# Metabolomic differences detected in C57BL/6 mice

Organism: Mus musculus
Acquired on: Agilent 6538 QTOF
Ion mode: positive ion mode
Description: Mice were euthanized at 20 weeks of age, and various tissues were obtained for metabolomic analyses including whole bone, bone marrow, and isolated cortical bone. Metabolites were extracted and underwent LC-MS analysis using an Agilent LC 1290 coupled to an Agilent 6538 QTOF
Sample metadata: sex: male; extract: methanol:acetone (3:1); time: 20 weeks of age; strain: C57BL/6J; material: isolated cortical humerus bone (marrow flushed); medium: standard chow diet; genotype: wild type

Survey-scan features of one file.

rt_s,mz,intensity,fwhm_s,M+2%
319,748.516,1.9e3,23,-
319,516.332,1.8e3,12,-
319,224.169,1.8e3,8,-
320,310.169,9.1e3,8,-
320,788.534,7.5e3,16,-
320,483.354,6.7e3,8,-
320,178.006,6.6e3,12,-
320,322.184,6.3e3,10,-
320,260.190,6.3e3,10,-
320,361.177,6.2e3,12,-
320,525.293,6.2e3,12,-
320,416.278,4.9e3,12,-
320,363.978,4.6e3,14,-
320,261.128,4.6e3,15,-
320,222.143,4.5e3,19,-
320,520.283,4.5e3,12,-
320,406.158,4.2e3,14,-
320,430.295,4.2e3,10,-
320,217.097,4.1e3,8,-
320,279.008,3.8e3,5,-
320,190.011,3.4e3,8,-
320,558.342,3.4e3,12,-
320,664.300,3.3e3,8,-
320,624.359,3.1e3,11,-
320,764.510,3.0e3,33,-
320,549.258,3.0e3,14,-
320,484.318,2.8e3,14,-
320,374.261,2.7e3,10,-
320,227.966,2.6e3,10,-
320,285.118,2.5e3,5,-
320,200.172,2.5e3,11,-
320,497.261,2.5e3,7,-
320,474.290,2.4e3,14,-
320,323.033,2.2e3,5,-
320,601.329,1.9e3,16,-
320,346.983,1.7e3,7,-
322,893.463,1.0e4,8,22
322,488.229,9.2e3,14,-
322,246.174,8.9e3,16,-
322,265.105,6.3e3,11,-
322,790.547,5.0e3,25,-
322,338.177,5.0e3,8,-
322,185.958,4.7e3,12,-
322,112.046,4.6e3,10,-
322,403.129,4.2e3,14,-
322,535.223,4.1e3,14,-
322,156.143,3.7e3,12,-
322,502.315,3.7e3,18,-
322,215.961,3.4e3,8,-
322,426.186,3.3e3,11,-
322,211.993,3.2e3,14,-
322,268.257,2.9e3,8,-
322,242.109,2.9e3,7,-
322,720.356,2.9e3,10,-
322,868.541,2.6e3,8,-
322,537.293,2.5e3,14,-
322,572.308,2.3e3,10,-
322,325.181,2.2e3,10,-
322,482.299,1.9e3,10,-
322,575.316,1.9e3,11,-
322,551.314,1.8e3,12,-
322,724.516,1.6e3,11,-
323,137.106,9.4e3,68,-
323,266.051,7.4e3,15,-
323,232.149,7.2e3,11,-
323,199.985,6.4e3,16,-
323,128.069,6.1e3,15,-
323,371.320,6.1e3,12,-
323,247.015,6.1e3,10,-
323,519.245,5.1e3,12,-
323,447.761,5.1e3,7,-
323,316.225,4.4e3,10,-
323,466.213,4.0e3,7,-
323,264.991,4.0e3,7,-
323,255.138,3.4e3,12,-
323,900.560,3.1e3,7,-
323,872.532,3.0e3,10,-
323,648.326,3.0e3,8,-
323,294.174,2.5e3,8,-
323,899.525,2.5e3,8,-
323,500.314,2.3e3,14,-
323,618.325,2.2e3,10,-
323,562.285,2.2e3,18,-
323,350.008,2.1e3,12,-
323,282.043,1.7e3,7,-
324,343.287,1.1e4,14,-
324,682.403,8.7e3,11,-
324,236.996,5.6e3,7,-
324,409.276,4.6e3,11,-
324,299.278,4.0e3,7,-
324,252.053,3.6e3,10,-
324,393.302,3.1e3,5,-
324,198.121,3.0e3,14,-
324,544.321,2.6e3,19,-
324,272.190,2.3e3,7,-
324,648.317,2.2e3,12,-
324,257.108,1.8e3,5,-
326,109.073,9.1e3,16,-
326,321.105,6.6e3,12,-
326,588.301,5.6e3,11,-
326,644.329,4.8e3,11,-
326,343.990,4.8e3,7,-
326,622.344,3.6e3,10,-
326,197.939,3.4e3,11,-
326,768.535,3.4e3,11,-
326,598.357,2.3e3,8,-
326,862.540,2.1e3,11,-
326,527.152,2.1e3,5,-
326,223.945,2.0e3,10,-
327,620.299,1.0e4,11,-
327,381.243,7.7e3,12,-
327,365.273,6.9e3,5,-
327,287.047,6.2e3,7,-
327,568.305,6.1e3,14,-
327,630.317,5.8e3,10,-
327,278.022,3.3e3,5,-
327,660.309,3.1e3,12,-
327,638.428,2.7e3,7,-
327,453.164,2.5e3,8,-
327,280.183,2.3e3,8,-
327,327.002,1.8e3,8,-
328,160.031,1.2e4,12,-
328,337.078,1.1e4,11,-
328,333.995,8.2e3,11,-
328,111.940,6.8e3,7,-
328,207.962,6.6e3,10,-
328,276.187,5.1e3,11,-
328,335.993,4.5e3,8,-
328,309.030,4.4e3,11,-
328,628.293,4.2e3,12,-
328,205.960,4.2e3,7,-
328,428.256,3.8e3,11,-
328,209.958,3.3e3,12,-
328,646.291,3.2e3,8,-
328,242.976,3.1e3,8,-
328,401.204,3.1e3,15,-
328,454.209,2.9e3,8,-
328,275.118,2.9e3,8,-
328,356.007,2.9e3,8,-
328,289.042,2.7e3,7,-
328,636.268,2.6e3,10,-
328,308.035,2.4e3,8,-
328,305.021,2.4e3,7,-
328,179.937,2.1e3,34,-
328,400.250,2.1e3,8,-
330,126.961,9.3e3,63,-
330,260.167,6.6e3,15,-
330,340.034,6.3e3,10,-
330,608.334,5.1e3,10,-
330,185.029,3.1e3,8,-
330,597.362,2.8e3,11,-
330,476.193,2.8e3,8,-
330,395.997,2.7e3,8,-
330,612.261,2.4e3,12,-
330,211.103,2.2e3,15,-
330,534.347,2.0e3,7,-
330,254.111,1.4e3,10,-
331,152.115,1.1e4,90,-
331,318.052,9.3e3,8,-
331,288.221,8.4e3,10,-
331,120.907,7.7e3,90,-
331,269.117,7.6e3,14,-
331,222.984,5.1e3,14,-
331,316.052,4.9e3,8,-
331,338.030,4.3e3,15,-
331,486.287,3.3e3,8,-
331,342.032,3.0e3,5,-
331,328.009,2.8e3,10,-
331,389.010,2.7e3,12,-
331,181.939,2.4e3,19,-
331,198.125,2.0e3,18,-
331,475.321,1.8e3,10,-
333,466.326,1.0e4,10,-
333,192.995,3.3e3,25,-
333,271.158,2.5e3,11,-
333,368.036,2.5e3,20,-
333,146.115,2.4e3,12,-
333,548.036,2.4e3,14,-
333,488.306,2.3e3,5,-
333,372.044,2.2e3,11,-
333,518.033,2.1e3,15,-
333,377.991,1.7e3,16,-
334,135.923,1.2e4,33,-
334,112.050,6.0e3,20,-
334,335.044,5.4e3,14,-
334,373.037,5.1e3,15,-
334,387.016,4.7e3,15,-
334,462.294,4.7e3,11,-
334,460.277,4.6e3,11,-
334,357.025,4.5e3,14,-
334,375.055,4.1e3,15,-
334,355.023,2.9e3,12,-
334,597.047,2.2e3,11,-
334,428.997,1.7e3,12,-
334,452.306,1.6e3,8,-
334,595.052,1.5e3,11,-
335,177.019,7.2e3,30,-
335,101.068,7.1e3,15,-
335,151.045,4.3e3,15,-
335,277.112,3.8e3,10,-
